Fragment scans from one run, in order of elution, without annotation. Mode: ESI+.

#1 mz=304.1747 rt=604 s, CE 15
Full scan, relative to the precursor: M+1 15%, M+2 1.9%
# short [≤ 10 %]
107.052 115.077 126.064 143.069 144.105
# medium [10–50 %]
144.100 212.239 227.093 304.176
# tall [> 50 %]
125.060

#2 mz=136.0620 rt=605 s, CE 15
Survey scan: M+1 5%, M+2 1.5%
# medium [10–50 %]
108.967 109.085 132.046 136.062
# tall [> 50 %]
119.035

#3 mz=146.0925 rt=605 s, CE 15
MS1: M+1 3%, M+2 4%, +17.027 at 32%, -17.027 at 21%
# medium [10–50 %]
128.082
# tall [> 50 %]
101.005 111.055 130.048 131.063

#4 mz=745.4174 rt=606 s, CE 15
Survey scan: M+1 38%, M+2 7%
# short [≤ 10 %]
147.077 211.153 212.041 253.167 399.236 417.240 583.322 617.363 728.397
# tall [> 50 %]
745.416

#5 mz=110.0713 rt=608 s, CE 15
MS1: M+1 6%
# tall [> 50 %]
110.071

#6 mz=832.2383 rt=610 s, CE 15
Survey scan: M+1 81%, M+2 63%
# medium [10–50 %]
147.065 221.083 221.088 267.001 341.019 356.070 357.070 832.243
# tall [> 50 %]
281.051 355.068

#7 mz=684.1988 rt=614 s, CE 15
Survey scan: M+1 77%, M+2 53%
# medium [10–50 %]
147.067 207.032 221.084 266.998 342.013 343.016 355.067 429.085 430.089
# tall [> 50 %]
341.017

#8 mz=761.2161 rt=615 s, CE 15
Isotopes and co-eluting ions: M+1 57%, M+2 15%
# medium [10–50 %]
207.034 221.085 222.088 281.048 281.054 282.046 341.019 343.014
# tall [> 50 %]
283.049 342.017

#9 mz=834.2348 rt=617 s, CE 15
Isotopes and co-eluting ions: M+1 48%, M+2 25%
# medium [10–50 %]
147.065 267.001 282.050 283.050 356.066 356.076
# tall [> 50 %]
221.083 281.050 355.068 357.069

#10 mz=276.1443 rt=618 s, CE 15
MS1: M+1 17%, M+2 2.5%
# medium [10–50 %]
113.092 115.040 153.069 171.038 195.087 200.062 201.050 219.057 219.189
# tall [> 50 %]
201.045

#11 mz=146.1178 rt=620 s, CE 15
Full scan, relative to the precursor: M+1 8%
# medium [10–50 %]
108.074 114.091 118.935 128.060 132.099 146.120
# tall [> 50 %]
100.009 130.829 135.961 146.114

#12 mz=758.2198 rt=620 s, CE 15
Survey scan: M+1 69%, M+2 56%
# medium [10–50 %]
147.066 221.084 266.999 282.051 283.049 326.966 341.018 342.018 415.033
# tall [> 50 %]
281.051

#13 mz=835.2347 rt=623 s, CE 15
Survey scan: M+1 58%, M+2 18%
# medium [10–50 %]
282.052 341.019 356.072 357.063
# tall [> 50 %]
221.082 223.086 281.051 283.050 355.071 835.232

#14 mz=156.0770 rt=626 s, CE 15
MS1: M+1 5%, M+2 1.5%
# short [≤ 10 %]
105.063 142.035 151.814
# medium [10–50 %]
101.062
# tall [> 50 %]
110.073

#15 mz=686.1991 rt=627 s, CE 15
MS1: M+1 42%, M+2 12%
# medium [10–50 %]
207.032 221.082 266.999 342.011 342.017 343.014 355.069 430.091
# tall [> 50 %]
341.019 431.088

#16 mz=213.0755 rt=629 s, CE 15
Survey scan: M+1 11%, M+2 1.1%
# medium [10–50 %]
156.964 197.104
# tall [> 50 %]
116.072 125.096 140.970 154.106 175.118 176.193 189.056 211.081

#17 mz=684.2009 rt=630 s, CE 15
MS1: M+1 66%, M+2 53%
# medium [10–50 %]
147.067 207.032 221.084 266.997 281.050 342.017 355.067 429.091 430.089
# tall [> 50 %]
341.016

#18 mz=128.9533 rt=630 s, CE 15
# medium [10–50 %]
113.104
# tall [> 50 %]
105.303 128.951

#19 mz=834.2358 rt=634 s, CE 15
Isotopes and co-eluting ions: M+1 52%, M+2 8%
# medium [10–50 %]
147.066 266.999 281.048 281.054 282.051 341.013 357.067
# tall [> 50 %]
221.084 355.068 356.069

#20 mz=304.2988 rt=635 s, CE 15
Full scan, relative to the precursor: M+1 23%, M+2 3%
# short [≤ 10 %]
213.238 232.129
# medium [10–50 %]
250.966 254.949 262.178 266.019 266.994 272.166
# tall [> 50 %]
212.237 304.297

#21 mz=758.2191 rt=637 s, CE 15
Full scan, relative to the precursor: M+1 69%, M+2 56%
# medium [10–50 %]
147.065 221.083 282.050 326.965 342.017 355.067 415.035 429.085
# tall [> 50 %]
281.051 341.017

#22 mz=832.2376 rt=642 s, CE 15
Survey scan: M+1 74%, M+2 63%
# medium [10–50 %]
147.068 149.043 207.033 266.999 341.018 342.018 356.070
# tall [> 50 %]
221.084 281.050 355.069

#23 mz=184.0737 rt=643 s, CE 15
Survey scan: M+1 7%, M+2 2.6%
# medium [10–50 %]
104.944 122.038
# tall [> 50 %]
124.998 125.004 126.004 127.032 166.061 184.074

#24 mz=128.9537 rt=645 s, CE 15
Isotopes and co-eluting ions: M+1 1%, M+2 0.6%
# medium [10–50 %]
120.799
# tall [> 50 %]
119.582

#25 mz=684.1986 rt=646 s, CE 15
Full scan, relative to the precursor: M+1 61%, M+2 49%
# medium [10–50 %]
147.065 207.032 221.085 267.000 281.053 342.017 343.016 355.069 429.089
# tall [> 50 %]
341.018

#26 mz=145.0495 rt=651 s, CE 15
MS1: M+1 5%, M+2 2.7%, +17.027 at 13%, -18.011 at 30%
# tall [> 50 %]
110.059

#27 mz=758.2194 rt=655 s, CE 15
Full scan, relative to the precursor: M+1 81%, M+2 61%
# medium [10–50 %]
147.066 207.032 221.084 282.048 283.049 326.966 355.069 415.036
# tall [> 50 %]
281.051 341.018

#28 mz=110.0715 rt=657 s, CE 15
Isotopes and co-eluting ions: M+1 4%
# tall [> 50 %]
109.051

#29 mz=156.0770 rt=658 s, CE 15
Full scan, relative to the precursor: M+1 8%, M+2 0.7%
# short [≤ 10 %]
138.950 139.951 156.073
# tall [> 50 %]
110.071

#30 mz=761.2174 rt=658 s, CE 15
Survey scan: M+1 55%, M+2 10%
# medium [10–50 %]
147.066 221.084 283.048 283.055 341.017 343.015 431.095 761.221
# tall [> 50 %]
281.052 282.050

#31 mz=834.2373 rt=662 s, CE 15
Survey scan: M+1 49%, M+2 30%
# medium [10–50 %]
221.085 266.997 282.049 341.015 342.018 355.074
# tall [> 50 %]
281.050 355.067 356.070 357.067

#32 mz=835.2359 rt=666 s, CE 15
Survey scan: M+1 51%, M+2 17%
# medium [10–50 %]
222.087 266.997 283.052 357.059 358.064
# tall [> 50 %]
221.085 281.051 355.069 356.070 357.069

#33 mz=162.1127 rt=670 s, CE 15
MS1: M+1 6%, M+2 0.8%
# medium [10–50 %]
100.113 109.075 121.089 122.070 150.093
# tall [> 50 %]
102.090

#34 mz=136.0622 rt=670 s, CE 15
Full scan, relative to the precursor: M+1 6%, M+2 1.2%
# tall [> 50 %]
129.734

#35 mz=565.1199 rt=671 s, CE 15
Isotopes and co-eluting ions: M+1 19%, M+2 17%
# medium [10–50 %]
129.064 132.014 143.081 227.141 292.093 355.090 422.086 467.154 565.122
# tall [> 50 %]
325.071

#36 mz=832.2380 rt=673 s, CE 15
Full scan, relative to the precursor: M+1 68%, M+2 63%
# medium [10–50 %]
147.066 221.084 266.998 281.051 282.051 341.017 356.069 357.066 832.235
# tall [> 50 %]
355.070

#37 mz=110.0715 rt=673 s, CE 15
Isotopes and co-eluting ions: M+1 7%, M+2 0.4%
# tall [> 50 %]
110.074

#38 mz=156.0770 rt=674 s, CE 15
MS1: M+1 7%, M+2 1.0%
# medium [10–50 %]
102.100 140.941
# tall [> 50 %]
110.069 110.073

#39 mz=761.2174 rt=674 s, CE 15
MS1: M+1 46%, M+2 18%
# medium [10–50 %]
266.999 341.015 415.032 761.223
# tall [> 50 %]
221.084 281.049 282.054 283.048 284.051 343.015

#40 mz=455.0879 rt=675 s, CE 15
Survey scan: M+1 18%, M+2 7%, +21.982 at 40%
# medium [10–50 %]
117.995 155.084 177.029 265.029
# tall [> 50 %]
130.049 131.045 177.035 177.999 219.025 380.059

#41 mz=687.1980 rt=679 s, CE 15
# medium [10–50 %]
147.065 207.031 221.088 342.017 357.066 687.188
# tall [> 50 %]
281.049 341.016 343.012 431.087

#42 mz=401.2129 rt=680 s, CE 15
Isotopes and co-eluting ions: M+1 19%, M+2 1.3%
# medium [10–50 %]
112.089 171.064 185.115 196.110 255.146 263.037 286.159 338.256 351.274
# tall [> 50 %]
401.216

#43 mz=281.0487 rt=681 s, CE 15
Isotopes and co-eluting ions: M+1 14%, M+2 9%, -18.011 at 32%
# medium [10–50 %]
193.161 194.130 205.018 218.079 243.770 248.987 249.991 258.954 265.017
# tall [> 50 %]
198.918

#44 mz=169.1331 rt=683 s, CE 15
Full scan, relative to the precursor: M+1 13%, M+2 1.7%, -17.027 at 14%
# medium [10–50 %]
150.038 153.044
# tall [> 50 %]
105.071 109.074 124.086 137.099 138.988 139.053 156.964

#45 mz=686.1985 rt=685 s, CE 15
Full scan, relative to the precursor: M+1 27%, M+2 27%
# medium [10–50 %]
207.031 221.084 267.999 281.048 281.055 342.018 343.010 343.019 431.084
# tall [> 50 %]
341.015

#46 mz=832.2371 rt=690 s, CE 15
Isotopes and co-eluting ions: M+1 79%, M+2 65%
# medium [10–50 %]
147.065 207.032 221.086 266.998 341.018 356.070 357.065 415.033
# tall [> 50 %]
281.051 355.070

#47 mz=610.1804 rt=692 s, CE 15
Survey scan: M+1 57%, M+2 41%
# medium [10–50 %]
267.003 268.000 282.048 357.068 400.980
# tall [> 50 %]
221.085 266.994 281.050 355.067 356.071

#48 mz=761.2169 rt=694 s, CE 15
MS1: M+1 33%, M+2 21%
# medium [10–50 %]
223.081 357.071
# tall [> 50 %]
147.065 207.032 221.085 281.048 281.055 282.051 283.047 341.016

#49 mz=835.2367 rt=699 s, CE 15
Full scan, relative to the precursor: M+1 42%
# medium [10–50 %]
221.087 222.085 281.047 281.054 283.048 341.017 343.014 356.071
# tall [> 50 %]
355.070 357.067

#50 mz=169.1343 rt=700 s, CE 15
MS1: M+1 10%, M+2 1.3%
# medium [10–50 %]
103.967 106.065 111.069 124.082 124.089 137.084 140.969 169.133
# tall [> 50 %]
122.957

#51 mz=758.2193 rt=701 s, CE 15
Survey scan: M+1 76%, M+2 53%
# medium [10–50 %]
147.065 207.033 221.085 282.052 283.047 326.965 341.018 503.103 758.218
# tall [> 50 %]
281.051

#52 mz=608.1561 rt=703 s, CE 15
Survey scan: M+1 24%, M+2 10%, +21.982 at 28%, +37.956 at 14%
# medium [10–50 %]
221.082 221.090 267.000 281.055 282.046 379.070 400.984 521.091 608.161
# tall [> 50 %]
355.069

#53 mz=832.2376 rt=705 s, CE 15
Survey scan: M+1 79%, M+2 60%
# medium [10–50 %]
207.032 266.999 282.054 326.965 341.016 342.021 356.070
# tall [> 50 %]
221.084 281.051 355.069

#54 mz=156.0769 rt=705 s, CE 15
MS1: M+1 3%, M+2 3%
# medium [10–50 %]
101.078 111.075 112.085 120.941 137.005 141.071
# tall [> 50 %]
110.069

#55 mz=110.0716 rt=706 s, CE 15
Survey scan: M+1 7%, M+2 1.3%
# tall [> 50 %]
110.076

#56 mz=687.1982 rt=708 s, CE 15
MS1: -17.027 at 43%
# medium [10–50 %]
147.064 207.033 221.083 342.016 431.079 444.205 626.186
# tall [> 50 %]
281.053 341.016 343.021

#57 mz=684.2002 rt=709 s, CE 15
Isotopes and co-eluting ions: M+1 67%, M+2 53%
# medium [10–50 %]
147.066 281.052 342.017 355.067 429.084 430.091
# tall [> 50 %]
207.031 221.084 266.998 341.018

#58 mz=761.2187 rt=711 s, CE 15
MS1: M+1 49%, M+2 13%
# medium [10–50 %]
147.065 207.032 221.083 282.047 282.057 341.017 343.019 417.038
# tall [> 50 %]
281.051 283.046

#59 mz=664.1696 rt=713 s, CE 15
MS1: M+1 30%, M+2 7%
# medium [10–50 %]
261.127 293.099 438.159 439.145 535.128 566.186 566.199 567.200 664.168
# tall [> 50 %]
437.150

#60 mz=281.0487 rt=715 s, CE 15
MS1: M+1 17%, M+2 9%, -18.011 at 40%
# medium [10–50 %]
121.090 164.950 172.037 187.129 195.093 216.931 248.990 250.966 281.049
# tall [> 50 %]
198.920

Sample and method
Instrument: Waters SYNAPT G2-S
